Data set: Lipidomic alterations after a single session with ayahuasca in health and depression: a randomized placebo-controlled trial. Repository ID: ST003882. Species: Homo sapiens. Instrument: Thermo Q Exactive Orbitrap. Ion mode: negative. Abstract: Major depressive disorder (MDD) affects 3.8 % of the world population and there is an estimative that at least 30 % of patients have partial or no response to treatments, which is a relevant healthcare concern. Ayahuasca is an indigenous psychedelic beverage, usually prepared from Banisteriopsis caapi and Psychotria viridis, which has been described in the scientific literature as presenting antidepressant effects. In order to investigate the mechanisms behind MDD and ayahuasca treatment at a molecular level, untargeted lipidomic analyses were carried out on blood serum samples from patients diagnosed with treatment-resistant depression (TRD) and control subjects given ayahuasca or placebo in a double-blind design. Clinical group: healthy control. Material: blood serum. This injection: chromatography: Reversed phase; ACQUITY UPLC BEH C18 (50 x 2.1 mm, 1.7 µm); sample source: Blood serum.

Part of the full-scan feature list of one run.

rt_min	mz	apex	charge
8.31	186.1136	1.3e5	-
8.31	383.2805	1.2e5	-
8.31	358.9459	1.2e5	-
8.31	371.2089	9.4e4	-
8.33	253.2174	2.8e5	-
8.33	113.0609	1.7e5	-
8.33	485.2135	1.6e5	-
8.33	300.0813	1.5e5	-
8.33	264.9462	1.2e5	-
8.33	387.2729	1.0e5	-
8.34	300.2628	1.8e5	-
8.34	125.0431	1.6e5	-
8.34	495.3462	1.2e5	-
8.35	255.1239	1.5e5	-
8.35	112.9824	1.4e5	-
8.35	389.1825	1.2e5	-
8.35	663.5288	1.2e5	-
8.35	183.0330	1.2e5	-
8.35	551.3430	1.2e5	-
8.36	137.0274	3.7e5	-
8.36	883.5353	2.2e5	-
8.36	196.9943	2.0e5	-
8.36	282.2523	1.9e5	-
8.36	199.0456	1.9e5	-
8.36	127.0401	1.6e5	-
8.36	431.2279	1.5e5	-
8.36	525.3300	1.5e5	-
8.36	243.1602	1.3e5	-
8.36	485.3071	1.3e5	-
8.36	201.0769	1.3e5	-
8.36	466.4333	1.3e5	-
8.36	407.1869	1.2e5	-
8.36	203.0294	1.1e5	-
8.36	413.2204	1.0e5	-
8.38	242.2208	3.1e5	-
8.38	270.2523	2.1e5	-
8.38	248.0800	2.0e5	-
8.38	641.2610	1.7e5	-
8.38	257.1033	1.6e5	-
8.38	532.2868	1.6e5	-
8.38	731.4778	1.6e5	-
8.38	141.0920	1.5e5	-
8.38	855.5915	1.4e5	-
8.38	312.8995	1.4e5	-
8.38	717.4625	1.2e5	-
8.38	499.2703	1.1e5	-
8.38	478.3260	1.1e5	-
8.38	366.2698	1.1e5	-
8.39	216.9917	3.1e5	-
8.39	466.2651	2.0e5	-
8.39	390.9136	1.7e5	-
8.39	376.2962	1.2e5	-
8.39	345.1556	1.2e5	-
8.39	116.0800	1.2e5	-
8.39	182.9885	1.2e5	-
8.39	255.9490	1.1e5	-
8.39	461.2403	1.1e5	-
8.39	301.0107	1.1e5	-
8.39	794.5699	1.1e5	-
8.39	405.2134	9.0e4	-
8.40	465.5813	3.5e5	1
8.40	141.0111	3.0e5	-
8.40	407.2937	2.0e5	-
8.40	229.1443	1.8e5	-
8.40	411.3484	1.7e5	-
8.40	537.4876	1.5e5	-
8.40	621.2988	1.4e5	-
8.40	487.2095	1.3e5	-
8.40	457.9981	1.1e5	-
8.41	846.6148	2.2e5	-
8.41	445.2675	1.9e5	-
8.41	217.0880	1.5e5	-
8.41	287.0449	1.1e5	-
8.41	675.5414	1.1e5	-
8.41	627.3403	1.0e5	-
8.42	563.2348	2.6e5	-
8.42	859.5327	2.0e5	1
8.42	301.1655	1.7e5	-
8.42	274.9619	1.6e5	-
8.42	178.0954	1.2e5	-
8.42	168.0302	1.2e5	-
8.42	371.1704	1.2e5	-
8.44	227.1290	1.7e5	-
8.44	463.3277	1.6e5	-
8.44	371.2077	1.4e5	-
8.44	271.2283	1.3e5	-
8.44	408.2864	1.3e5	-
8.44	141.0624	1.2e5	-
8.44	448.2920	1.1e5	-
8.45	568.3621	2.3e5	-
8.45	465.2439	2.1e5	-
8.45	299.1497	1.9e5	-
8.45	475.2539	1.7e5	-
8.45	280.2363	1.6e5	-
8.45	245.9971	1.1e5	-
8.46	465.0418	3.6e5	-
8.46	438.2780	1.8e5	-
8.46	183.0330	1.2e5	-
8.46	217.1082	1.0e5	-
8.47	318.9952	2.0e5	-
8.47	463.2931	1.8e5	-
8.47	357.1913	1.4e5	-
8.47	276.9428	1.4e5	-
8.47	312.2992	1.2e5	-
8.49	465.0326	3.0e5	-
8.49	224.9929	1.4e5	-
8.49	525.2504	1.4e5	-
8.49	112.0016	1.3e5	-
8.50	492.2466	3.2e5	-
8.50	465.2536	2.6e5	-
8.50	816.5758	2.2e5	-
8.50	126.9050	2.1e5	-
8.50	168.0197	1.4e5	-
8.50	146.9690	1.4e5	-
8.50	158.9889	1.3e5	-
8.50	423.2604	1.3e5	-
8.50	113.0608	1.1e5	-
8.50	457.2813	1.1e5	-
8.50	116.9286	1.0e5	-
8.51	337.2361	4.6e5	-
8.51	621.2623	2.1e5	-
8.51	257.1031	1.9e5	-
8.51	466.5785	1.8e5	-
8.51	478.3261	1.7e5	-
8.51	241.1810	1.6e5	-
8.51	640.2654	1.6e5	-
8.51	319.0337	1.4e5	-
8.51	624.2357	1.3e5	-
8.51	535.4724	1.0e5	-
8.51	431.2281	9.9e4	-
8.52	854.5929	4.6e5	-
8.52	466.3373	2.9e5	-
8.52	694.2469	1.8e5	-
8.53	563.2763	2.6e5	-
8.53	202.0296	2.6e5	-
8.53	382.0123	2.0e5	-
8.53	327.2540	1.7e5	-
8.53	257.1396	1.7e5	-
8.53	517.2798	1.5e5	-
8.53	131.0713	1.4e5	-
8.53	545.2278	1.2e5	-
8.53	465.3903	1.1e5	-
8.55	465.0476	3.6e5	-
8.55	423.3842	3.6e5	-
8.55	141.0226	3.1e5	-
8.55	793.5682	2.6e5	-
8.55	495.4422	1.6e5	-
8.55	176.9810	1.6e5	-
8.55	194.9886	1.4e5	-
8.55	665.3174	1.1e5	-
8.56	267.2330	1.7e5	-
8.56	285.2072	1.2e5	-
8.56	255.9493	1.2e5	-
8.56	159.1026	1.2e5	-
8.56	412.9510	1.1e5	-
8.57	259.1188	2.1e5	-
8.57	466.2651	2.0e5	-
8.57	377.0035	1.6e5	-
8.57	627.3411	1.3e5	-
8.58	465.5758	4.3e5	-
8.58	659.5506	3.7e5	1
8.58	217.0140	3.1e5	-
8.58	203.9908	2.0e5	-
8.58	487.2095	1.8e5	-
8.58	329.1606	1.8e5	-
8.58	180.0666	1.5e5	-
8.58	209.0044	1.4e5	-
8.58	203.9827	1.3e5	-
8.58	359.2078	1.2e5	-
8.59	276.9429	1.9e5	-
8.59	485.2137	1.3e5	-
8.59	390.9143	1.2e5	-
8.59	509.3154	1.1e5	-
8.61	841.5787	2.5e5	-
8.61	687.5415	2.2e5	-
8.61	816.5762	2.2e5	-
8.61	548.2972	2.0e5	-
8.61	681.5781	1.6e5	-
8.61	394.9812	1.5e5	-
8.61	693.3017	1.4e5	-
8.61	913.5567	1.3e5	-
8.61	294.8885	1.0e5	-
8.62	336.9645	2.5e5	-
8.62	369.3015	2.1e5	-
8.62	433.3159	1.6e5	-
8.62	201.0769	1.5e5	-
8.62	245.9971	1.4e5	-
8.62	358.9458	1.3e5	-
8.62	376.2963	1.2e5	-
8.62	168.0302	1.2e5	-
8.63	597.2178	1.8e5	-
8.63	605.2507	1.7e5	-
8.63	311.9016	9.5e4	-
8.64	441.0187	1.9e5	-
8.64	243.1602	1.6e5	-
8.64	259.1553	1.4e5	-
8.64	141.0625	1.2e5	-
8.66	185.0277	1.8e5	-
8.66	229.1444	1.3e5	-
8.67	835.5355	4.4e5	1
8.67	909.5509	3.8e5	-
8.67	421.3094	3.0e5	-
8.67	522.2387	2.3e5	-
8.67	229.1079	1.9e5	-
8.68	137.0275	4.1e5	-
8.68	465.5828	3.6e5	-
8.68	465.3612	3.5e5	-
8.68	285.2708	2.3e5	-
8.68	460.3306	2.2e5	-
8.68	257.2398	1.8e5	-
8.68	274.9621	1.5e5	-
8.68	529.2691	1.5e5	-
8.68	519.3494	1.4e5	-
8.68	171.0663	1.2e5	-
8.69	691.5599	2.9e5	-
8.69	840.5762	2.8e5	-
8.69	127.0764	1.1e5	-
8.69	303.1446	1.0e5	-
8.70	466.0419	1.8e5	-
8.70	361.1868	1.6e5	-
8.70	387.2031	1.5e5	-
8.72	675.5414	1.4e5	-
8.73	465.0477	3.8e5	-
8.73	687.3084	1.5e5	-
8.73	378.0591	1.5e5	-
8.73	116.4532	1.3e5	-
8.73	112.0017	1.1e5	-
8.74	509.3523	4.1e5	-
8.74	641.2615	4.0e5	-
8.74	525.3095	2.8e5	-
8.74	717.4625	2.7e5	-
8.74	642.2636	2.7e5	-
8.74	647.5113	2.7e5	-
8.74	625.2870	2.4e5	-
8.74	681.3022	2.3e5	-
8.74	731.4772	2.2e5	-
8.74	418.3257	2.1e5	-
8.74	204.0262	2.1e5	-
8.74	319.0337	2.0e5	-
8.74	141.0921	1.9e5	-
8.74	691.3397	1.8e5	-
8.74	215.0100	1.7e5	-
8.74	473.2828	1.7e5	-
8.74	301.0775	1.7e5	-
8.74	509.3342	1.7e5	-
8.74	803.2633	1.6e5	-
8.74	931.5679	1.6e5	-
8.74	341.1962	1.4e5	-
8.75	417.3408	3.2e5	-
8.75	125.0972	2.0e5	-
8.75	603.3072	1.9e5	-
8.75	545.2286	1.5e5	-
8.76	515.2814	3.3e5	-
8.76	304.9642	2.8e5	-
8.76	592.3210	2.4e5	-
8.76	411.3483	2.1e5	-
8.76	377.0037	2.1e5	-
8.76	291.0077	2.0e5	-
8.76	415.2330	1.9e5	-
8.76	116.2039	1.8e5	-
8.76	199.0456	1.6e5	-
8.76	256.9458	1.5e5	-
8.76	509.3155	1.4e5	-
8.76	459.2620	1.2e5	-
8.78	967.5527	3.5e5	-
8.78	466.2650	2.2e5	-
8.78	187.0976	2.2e5	-
8.78	228.2050	2.1e5	-
8.78	345.1555	1.5e5	-
8.78	241.1808	1.3e5	-
8.78	371.2080	1.1e5	-
8.79	586.3340	2.8e5	-
8.79	248.0799	2.2e5	-
8.79	234.1580	1.9e5	-
8.79	116.0800	1.6e5	-
8.79	331.1766	1.3e5	-
8.79	403.3250	1.3e5	-
8.80	141.0225	3.4e5	-
8.80	542.3005	3.2e5	-
8.80	185.1183	3.2e5	-
8.80	521.2780	3.2e5	-
8.80	217.0136	3.1e5	-
8.80	580.2613	2.7e5	-
8.80	855.5917	2.4e5	-
8.80	203.0294	1.6e5	-
8.80	294.1796	1.4e5	-
8.80	255.9489	1.1e5	-
8.81	465.5683	4.6e5	-
8.81	839.5744	3.6e5	-
8.81	391.3159	3.4e5	-
8.81	671.2963	3.3e5	-
8.81	297.2799	3.3e5	-
8.81	465.2535	2.8e5	-
8.81	694.2481	2.5e5	-
8.81	548.2580	2.4e5	-
8.81	217.1082	2.3e5	-
8.81	299.1498	2.1e5	-
8.81	431.2280	2.0e5	-
8.81	846.6180	1.7e5	-
8.81	213.0155	1.7e5	-
8.81	392.9051	1.6e5	-
8.81	408.2865	1.6e5	-
8.81	495.3176	1.5e5	-
8.81	343.1762	1.3e5	-
8.82	391.3057	3.6e5	-
8.82	283.1917	1.9e5	-
8.82	433.3166	1.6e5	-
8.82	588.3070	1.5e5	-
8.82	485.2140	1.4e5	-
8.82	287.0446	1.3e5	-
8.84	227.1288	1.5e5	-
8.84	403.1971	1.3e5	-
8.85	446.2608	2.1e5	-
8.85	366.2706	1.6e5	-
8.85	267.2326	1.2e5	-
8.86	657.3716	1.8e5	-
8.86	664.3213	1.8e5	-
8.86	565.2675	1.7e5	-
8.86	794.5710	1.6e5	-
8.86	168.0197	1.4e5	-
8.86	216.9198	1.4e5	-
8.87	487.2898	2.6e5	-
8.87	567.2240	1.9e5	-
8.87	466.5765	1.7e5	-
8.87	387.3296	1.5e5	-
8.87	279.0390	1.1e5	-
8.88	217.0138	3.6e5	-
8.88	174.9925	2.0e5	-
8.88	243.1238	1.8e5	-
8.88	558.3004	1.8e5	-
8.88	302.9991	1.8e5	-
8.88	629.3394	1.7e5	-
8.88	375.2030	1.4e5	-
8.88	123.9021	1.1e5	-
8.88	197.3093	1.1e5	-
8.90	224.9931	2.0e5	-
8.90	597.2179	1.8e5	-
8.90	360.0169	1.8e5	-
8.90	203.0295	1.8e5	-
8.90	235.9536	1.5e5	-
8.90	173.1181	1.3e5	-
8.91	465.5746	4.6e5	-
8.91	466.2822	4.6e5	-
8.91	465.0486	3.9e5	-
8.91	325.3113	3.8e5	-
8.91	519.3490	2.6e5	-
8.91	637.3055	2.4e5	-
8.91	264.9463	2.0e5	-
8.91	203.9825	1.6e5	-
8.91	256.9461	1.6e5	-
8.91	761.5809	1.6e5	-
8.91	470.3094	1.5e5	-
8.91	677.2907	1.5e5	-
8.92	454.2918	3.7e5	-
8.92	545.2843	3.4e5	-
8.92	484.2647	3.0e5	-
8.92	437.0255	2.1e5	-
8.92	487.2093	2.1e5	-
8.92	479.3061	1.9e5	-
8.92	200.9452	1.9e5	-
8.92	605.2514	1.8e5	-
8.92	217.0881	1.7e5	-
8.92	209.9691	1.6e5	-
8.92	418.9138	1.6e5	-
8.92	545.0143	1.5e5	-
8.92	301.1295	1.4e5	-
8.92	257.2397	1.4e5	-
8.92	371.1702	1.3e5	-
8.93	137.0275	4.2e5	-
8.93	602.3103	4.0e5	1
8.93	224.0232	1.8e5	-
8.93	146.9629	1.7e5	-
8.93	301.0108	1.7e5	-
8.93	157.0505	1.6e5	-
8.93	541.3468	1.5e5	-
8.93	411.3485	1.4e5	-
8.93	773.5331	1.2e5	-
8.95	387.2034	1.8e5	-
8.95	259.1189	1.5e5	-
8.95	364.9852	1.2e5	-
8.96	393.1709	1.6e5	-
8.96	495.3179	1.5e5	-
8.96	341.1962	1.2e5	-
8.97	178.0956	1.9e5	-
8.97	209.0043	1.4e5	-
8.98	407.2938	2.6e5	-
8.98	698.3290	2.0e5	-
8.98	300.2627	1.9e5	-
8.99	480.3253	4.2e5	-
8.99	913.5572	2.0e5	-
8.99	695.2469	1.9e5	-
8.99	466.0415	1.8e5	-
8.99	417.2506	1.7e5	-
8.99	621.0019	1.6e5	-
8.99	112.9824	1.6e5	-
8.99	457.9984	1.6e5	-
8.99	183.0330	1.5e5	-
8.99	327.2539	1.4e5	-
8.99	221.9995	1.3e5	-
8.99	125.0971	1.2e5	-
